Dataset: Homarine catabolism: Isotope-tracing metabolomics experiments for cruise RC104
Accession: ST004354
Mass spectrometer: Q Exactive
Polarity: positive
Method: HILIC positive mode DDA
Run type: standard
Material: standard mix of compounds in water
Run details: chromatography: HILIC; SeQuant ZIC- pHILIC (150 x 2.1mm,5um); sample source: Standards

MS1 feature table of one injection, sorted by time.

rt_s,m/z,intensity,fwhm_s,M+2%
447,215.1139,1.5e4,16,-
447,200.1506,1.5e4,8,-
447,401.0777,1.1e4,25,-
447,137.9839,1.1e4,23,-
447,708.5115,1.0e4,9,-
447,123.0935,7.0e3,10,-
447,146.0448,6.5e3,14,-
449,78.9563,1.4e4,61,-
449,108.0560,1.3e4,20,-
449,187.0794,1.2e4,22,-
449,216.0954,9.1e3,8,-
449,189.0868,8.6e3,14,-
449,111.0434,7.2e3,13,-
449,193.0571,7.0e3,14,-
450,215.0389,2.0e4,21,-
450,95.0493,1.7e4,20,-
450,449.3848,1.3e4,11,-
450,94.0530,1.2e4,17,-
450,228.2321,1.0e4,17,-
450,213.1466,7.4e3,17,-
451,216.0731,3.2e4,20,-
451,193.1547,2.5e4,21,-
451,175.0590,2.1e4,21,-
451,135.0665,1.8e4,22,-
451,527.1879,1.7e4,30,-
451,320.1146,1.3e4,28,-
451,115.5573,1.2e4,17,-
451,168.0689,1.2e4,14,-
451,234.0835,1.2e4,20,-
451,345.1200,1.2e4,22,-
451,136.0506,1.0e4,17,-
451,185.1397,8.4e3,12,-
451,332.1856,8.0e3,13,-
453,112.0290,3.2e4,13,-
453,112.0731,2.7e4,10,-
453,153.0771,2.3e4,18,-
453,200.1216,2.2e4,25,-
453,168.0655,1.8e4,48,-
453,104.0372,1.2e4,9,-
454,609.2112,2.0e4,18,-
454,88.1126,8.7e3,18,-
454,116.0710,8.6e3,13,-
455,357.1141,2.3e4,23,-
455,98.0605,1.9e4,56,-
455,355.1708,1.7e4,10,-
455,60.0581,1.5e4,20,-
455,587.2288,1.1e4,9,-
455,195.1222,1.0e4,25,-
455,83.0749,8.4e3,10,-
455,400.2437,8.4e3,11,-
455,157.0285,6.9e3,10,-
456,356.0800,1.9e4,17,-
456,126.0551,1.9e4,33,-
456,84.0450,1.6e4,13,-
456,97.0288,1.2e4,11,-
456,214.0048,1.0e4,21,-
456,137.1073,9.6e3,10,-
456,206.0251,8.6e3,21,-
456,142.0543,8.2e3,8,-
456,127.0867,7.8e3,14,-
456,183.0285,7.3e3,10,-
456,360.0639,7.1e3,21,-
458,206.1023,1.9e4,15,-
458,378.0620,1.4e4,23,-
458,165.0638,1.1e4,26,-
458,367.2073,9.7e3,17,-
458,112.0182,8.9e3,6,-
458,423.0593,8.2e3,20,-
458,172.1099,6.6e3,6,-
458,136.0215,6.5e3,17,-
459,443.1497,1.3e4,25,-
459,398.0919,1.2e4,24,-
459,274.0569,1.2e4,37,-
459,175.0712,9.0e3,14,-
459,229.1909,8.1e3,15,-
460,398.1406,2.1e4,26,-
460,278.1117,2.0e4,30,-
460,207.0590,1.5e4,17,-
460,107.0705,1.3e4,14,-
460,151.0116,1.1e4,43,-
460,79.0422,7.1e3,14,-
461,167.0494,1.0e4,30,-
461,108.0685,8.3e3,8,-
463,144.9274,2.0e4,33,-
463,60.0580,1.4e4,8,-
463,106.9718,1.0e4,14,-
463,141.0658,9.9e3,39,-
463,135.1016,9.4e3,8,-
463,220.1293,7.5e3,11,-
464,186.9440,2.4e4,32,-
464,118.1021,2.3e4,7,-
464,83.0562,2.2e4,8,-
464,118.1042,1.8e4,10,-
465,216.0959,1.0e4,15,-
465,226.1036,1.0e4,8,-
467,118.1228,1.4e4,5,-
467,116.1073,1.1e4,29,-
467,315.3004,1.1e4,14,-
468,401.1290,3.2e4,17,-
468,117.9954,2.7e4,17,-
468,118.0520,1.5e4,9,-
468,137.9838,1.4e4,22,-
468,384.4027,1.4e4,23,-
468,313.0001,1.3e4,20,-
468,82.5376,1.3e4,18,-
468,93.0344,8.2e3,10,-
469,120.9723,2.9e4,25,-
469,165.0639,1.9e4,18,-
469,82.0532,1.8e4,37,-
471,121.0939,2.1e4,16,-
471,185.0772,2.0e4,11,-
471,67.0424,2.0e4,30,-
471,213.0948,1.4e4,17,-
471,199.1805,1.3e4,160,-
472,130.0500,2.8e4,17,-
472,102.0554,2.3e4,13,-
472,199.0928,1.9e4,14,-
472,270.0797,1.3e4,25,-
474,118.0702,3.3e4,15,-
474,270.1080,3.1e4,20,-
474,118.1049,2.7e4,16,-
474,307.0630,2.6e4,25,-
474,118.1773,2.4e4,15,-
474,141.1134,2.0e4,57,-
475,291.0829,2.7e4,13,-
475,118.1009,2.2e4,18,-
475,536.1651,1.3e4,31,-
475,177.0546,1.3e4,117,-
475,145.0971,1.3e4,17,-
475,371.0922,1.2e4,28,-
477,312.0677,3.2e4,23,-
477,329.2796,2.4e4,9,-
477,341.1929,1.8e4,24,-
477,176.1433,9.1e3,46,-
478,331.1123,2.1e4,17,-
478,149.0135,2.0e4,39,-
478,356.1222,1.6e4,20,-
478,183.0625,1.6e4,19,-
478,95.0496,1.5e4,19,-
478,232.1008,9.7e3,27,-
480,202.0386,2.7e4,18,-
480,269.0880,1.7e4,16,-
480,215.0891,1.5e4,66,-
480,186.0280,1.4e4,19,-
480,573.1563,1.0e4,11,-
480,396.3946,9.7e3,29,-
481,226.0535,2.1e4,19,-
481,434.1131,2.1e4,12,-
481,479.1918,1.4e4,11,-
481,193.0834,1.4e4,15,-
481,229.0852,1.3e4,16,-
481,398.1478,1.3e4,7,-
481,179.0662,9.6e3,16,-
482,283.0699,1.7e4,12,-
482,187.0246,1.6e4,15,-
482,270.1352,1.1e4,7,-
482,275.1752,8.8e3,16,-
482,148.0967,8.6e3,73,-
482,237.1960,8.5e3,16,-
482,248.0978,7.1e3,14,-
484,165.0509,3.0e4,20,-
484,207.0090,2.8e4,22,-
484,154.0609,2.5e4,19,-
484,196.0804,1.4e4,31,-
484,204.0717,1.3e4,15,-
484,117.1025,1.2e4,14,-
484,109.0512,1.1e4,16,-
484,138.0662,1.1e4,84,-
484,158.0812,9.7e3,28,-
484,95.0860,9.2e3,42,-
484,89.0602,7.3e3,14,-
485,327.1602,1.8e4,18,-
485,308.0578,1.8e4,22,-
485,128.0455,1.5e4,12,-
485,201.0046,1.0e4,11,-
485,93.0219,9.9e3,16,-
485,297.1702,9.2e3,7,-
485,152.1552,9.2e3,9,-
485,429.1161,9.0e3,14,-
485,87.0558,8.0e3,8,-
485,165.1387,6.7e3,25,-
486,191.1107,2.6e4,67,-
486,187.0644,1.8e4,20,-
486,266.0335,1.4e4,16,-
486,407.1339,8.5e3,11,-
486,197.1284,7.3e3,103,-
487,306.0467,1.9e4,14,-
487,170.1287,1.1e4,11,-
487,267.0675,1.0e4,15,-
487,222.1124,8.9e3,29,-
487,168.1230,8.8e3,32,-
487,273.1265,7.0e3,5,-
487,227.1541,6.9e3,15,-
487,144.1019,6.7e3,26,-
487,167.1542,6.6e3,40,-
489,141.0364,2.0e4,7,-
489,211.1077,1.7e4,99,-
489,133.0635,1.3e4,22,-
489,181.0641,1.1e4,18,-
489,96.0642,1.0e4,11,-
